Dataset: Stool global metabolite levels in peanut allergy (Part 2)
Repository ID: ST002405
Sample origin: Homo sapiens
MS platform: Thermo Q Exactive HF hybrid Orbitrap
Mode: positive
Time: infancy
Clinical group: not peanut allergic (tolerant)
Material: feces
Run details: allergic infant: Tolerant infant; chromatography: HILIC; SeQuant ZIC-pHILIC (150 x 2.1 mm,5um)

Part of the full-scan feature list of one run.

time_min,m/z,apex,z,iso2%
26.31,340.8803,7.3e4,-,-
26.31,340.8835,6.7e4,-,-
26.33,318.8987,1.8e5,-,-
26.33,380.9016,1.5e5,-,-
26.33,526.8812,1.1e5,-,-
26.33,212.0333,7.2e4,-,-
26.33,166.9756,6.4e4,-,-
26.35,274.9105,2.5e5,-,-
26.35,212.9362,1.6e5,-,-
26.35,128.9276,1.3e5,-,-
26.35,256.0578,6.8e4,-,-
26.39,147.9985,1.3e5,-,-
26.39,128.9803,1.3e5,-,-
26.68,182.0241,8.0e4,-,-
26.77,180.1599,7.9e4,-,-
26.84,234.9182,2.1e5,-,-
26.84,202.9219,1.7e5,-,-
26.84,189.1796,7.1e4,-,-
26.86,182.0241,9.7e4,-,-
26.88,186.9445,9.9e4,-,-
26.91,214.0908,7.0e4,-,-
26.95,234.9186,1.1e5,-,-
27.06,143.0400,2.1e5,-,-
27.06,119.0401,1.9e5,-,-
27.06,162.9296,9.1e4,-,-
27.06,141.0513,7.8e4,-,-
27.08,234.0776,1.5e5,-,-
27.08,186.9445,1.0e5,1,-
27.10,202.9221,1.7e5,-,-
27.10,214.0912,8.1e4,-,-
27.24,84.9120,7.9e4,-,-
27.30,234.0781,7.0e4,-,-
27.32,184.9204,2.2e5,-,-
27.32,116.0712,9.4e4,-,-
27.35,213.0987,1.7e5,-,-
27.37,200.8943,1.5e5,-,-
27.53,122.9460,2.1e5,-,-
27.55,202.1918,1.0e5,1,-
27.60,80.9545,9.3e4,-,-
27.63,94.9130,7.3e4,-,-
27.67,260.8587,9.4e4,-,-
27.69,94.9469,1.2e5,-,-
27.69,243.9815,1.1e5,-,-
27.69,322.8593,9.4e4,-,-
27.69,98.9265,6.8e4,-,-
27.71,238.8763,1.6e5,-,-
27.71,194.8773,1.5e5,1,11
27.71,314.7858,1.1e5,-,-
27.71,260.8565,1.1e5,-,-
27.71,340.8316,1.0e5,-,-
27.71,322.8565,9.9e4,-,-
27.71,278.8285,9.0e4,-,-
27.71,137.9806,8.5e4,-,-
27.71,298.8148,8.5e4,-,-
27.71,288.0081,6.4e4,-,-
27.73,232.8421,4.0e5,-,-
27.73,140.9178,1.6e5,-,-
27.73,376.7862,1.5e5,-,-
27.73,438.7864,1.1e5,-,-
27.73,152.9206,1.1e5,-,-
27.73,340.8285,1.0e5,-,-
27.73,81.9885,9.7e4,-,-
27.73,198.9231,9.6e4,-,-
27.73,360.8119,8.1e4,-,-
27.73,234.8389,7.0e4,-,-
27.75,276.8314,5.3e5,-,-
27.75,338.8316,5.2e5,-,-
27.75,216.8681,4.9e5,-,-
27.75,238.8749,1.8e5,-,-
27.75,376.7892,1.2e5,-,-
27.75,180.1597,1.1e5,-,-
27.75,314.7885,1.1e5,-,-
27.75,180.8718,1.1e5,-,-
27.75,202.1918,1.0e5,-,-
27.75,243.9798,1.0e5,-,-
27.75,278.8307,7.7e4,-,-
27.77,94.9472,1.0e5,-,-
27.77,298.8121,9.0e4,-,-
27.79,252.0477,7.5e4,-,-
27.79,234.8408,6.6e4,-,-
27.81,288.0053,6.8e4,-,-
27.83,153.9582,1.4e5,-,-
27.88,137.9807,7.9e4,-,-
27.88,94.9131,7.4e4,-,-
27.90,214.0907,8.9e4,-,-
27.94,194.8775,7.2e4,-,-
28.00,202.1917,7.8e4,-,-
28.22,200.8943,1.7e5,-,-
28.26,182.0241,1.0e5,-,-
28.28,214.0913,1.0e5,-,-
28.28,116.0711,8.8e4,-,-
28.31,184.9204,1.6e5,-,-
28.39,141.0513,8.0e4,-,-
28.42,122.0068,8.0e4,-,-
28.62,234.0763,6.9e4,-,-
28.68,146.9807,1.7e5,1,-
28.68,125.0384,6.5e4,-,-
28.86,74.0609,1.2e5,-,-
28.86,214.0910,1.0e5,-,-
28.95,234.0776,1.5e5,-,-
29.04,214.0910,9.3e4,-,-
29.26,203.9560,6.9e4,-,-
29.28,120.9728,1.5e5,-,-
29.28,162.9295,1.1e5,-,-
29.33,214.0911,1.1e5,-,-
29.35,136.9503,6.6e4,-,-
29.73,203.9559,6.7e4,-,-
